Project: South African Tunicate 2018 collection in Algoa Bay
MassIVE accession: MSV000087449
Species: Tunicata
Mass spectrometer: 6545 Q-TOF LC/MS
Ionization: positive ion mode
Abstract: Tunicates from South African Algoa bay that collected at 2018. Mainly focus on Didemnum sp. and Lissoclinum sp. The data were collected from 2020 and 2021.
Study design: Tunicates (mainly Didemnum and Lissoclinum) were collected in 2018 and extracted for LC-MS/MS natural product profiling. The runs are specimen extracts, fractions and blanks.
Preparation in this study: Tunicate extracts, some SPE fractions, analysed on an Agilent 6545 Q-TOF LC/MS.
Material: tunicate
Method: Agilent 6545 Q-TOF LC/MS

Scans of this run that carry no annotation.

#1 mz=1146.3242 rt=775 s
-----
[221.0841,15]
[223.0628,24]
[281.0513,15]
[295.1006,26]
[355.0703,67]
[356.0698,26]
[369.1130,18]
[371.1008,100]
[372.1049,47]
[373.0960,35]
[429.0861,98]
[445.1180,66]
[504.1103,28]
[521.1331,17]
[925.7745,21]
[1111.2858,21]
[1112.2770,22]
[1113.2833,28]
-----

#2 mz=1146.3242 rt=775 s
-----
[147.0643,12]
[221.0839,9]
[268.0011,13]
[281.0516,39]
[282.0502,12]
[341.0185,27]
[342.0155,12]
[355.0692,100]
[356.0709,65]
[357.0662,18]
[371.0999,44]
[372.0976,18]
[415.0363,13]
[429.0879,45]
[430.0909,25]
[431.0858,16]
[446.1200,14]
[503.1020,10]
-----

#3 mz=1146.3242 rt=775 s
-----
[73.0462,100]
[74.0471,16]
[147.0669,20]
[221.0839,11]
[223.0631,17]
[224.0714,7]
[266.9987,50]
[267.9978,22]
[268.9937,8]
[281.0518,53]
[282.0526,19]
[341.0165,48]
[342.0188,45]
[343.0133,14]
[355.0681,59]
[356.0663,11]
[357.0679,16]
[400.9884,8]
-----

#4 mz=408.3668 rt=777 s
-----
[57.0708,84]
[89.0589,100]
[195.1197,34]
[336.1290,37]
[395.2617,28]
[408.3656,26]
-----

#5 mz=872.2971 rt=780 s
-----
[135.0618,100]
[147.0637,18]
[197.0767,41]
[209.0279,20]
[269.0460,27]
[272.1021,19]
[281.0522,66]
[282.0495,19]
[283.0998,54]
[343.0625,28]
[345.0635,21]
[345.1135,51]
[415.0352,17]
[480.1022,26]
[492.1038,14]
[493.1487,59]
[494.1505,18]
[604.1764,13]
-----

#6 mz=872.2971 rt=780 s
-----
[135.0620,100]
[183.1706,25]
[197.0756,52]
[198.0815,41]
[207.0333,18]
[209.0789,46]
[210.0793,14]
[222.0841,13]
[259.0880,14]
[269.0481,28]
[281.0483,31]
[283.0988,26]
[343.0644,52]
[345.0614,13]
[345.1189,27]
[352.1733,13]
[418.0908,19]
[429.2331,20]
-----

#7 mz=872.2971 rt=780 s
-----
[71.0480,7]
[73.0474,18]
[105.0147,8]
[112.1183,9]
[135.0612,100]
[136.0645,8]
[197.0769,34]
[207.0340,10]
[209.0803,22]
[210.0872,15]
[255.0667,9]
[265.0324,7]
[281.0450,9]
[283.0985,9]
[317.2140,8]
[327.0345,35]
[345.0686,10]
[345.1147,13]
-----

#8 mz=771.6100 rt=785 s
-----
[358.1554,24]
[489.3546,44]
[629.5472,33]
[645.3640,57]
[732.5582,100]
[771.6016,61]
-----

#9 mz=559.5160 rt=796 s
-----
[95.0855,41]
[137.1301,100]
[247.1499,54]
[273.2550,14]
[358.3584,30]
[394.3246,27]
[474.4037,51]
[559.5226,40]
-----

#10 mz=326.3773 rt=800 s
-----
[62.0593,22]
[134.0872,5]
[326.3755,100]
-----

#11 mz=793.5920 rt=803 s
-----
[95.0873,18]
[130.1575,22]
[220.0973,3]
[470.3344,7]
[495.4075,2]
[496.4059,10]
[514.3575,9]
[521.4136,8]
[604.5412,17]
[667.5499,2]
[668.4121,5]
[776.7578,4]
[793.5936,100]
-----

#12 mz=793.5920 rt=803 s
-----
[81.0711,32]
[91.0522,10]
[150.1341,32]
[210.1598,30]
[226.0520,29]
[349.1203,40]
[496.3987,45]
[513.3550,100]
[514.3583,35]
[524.4709,7]
[599.4921,19]
[793.5873,92]
-----
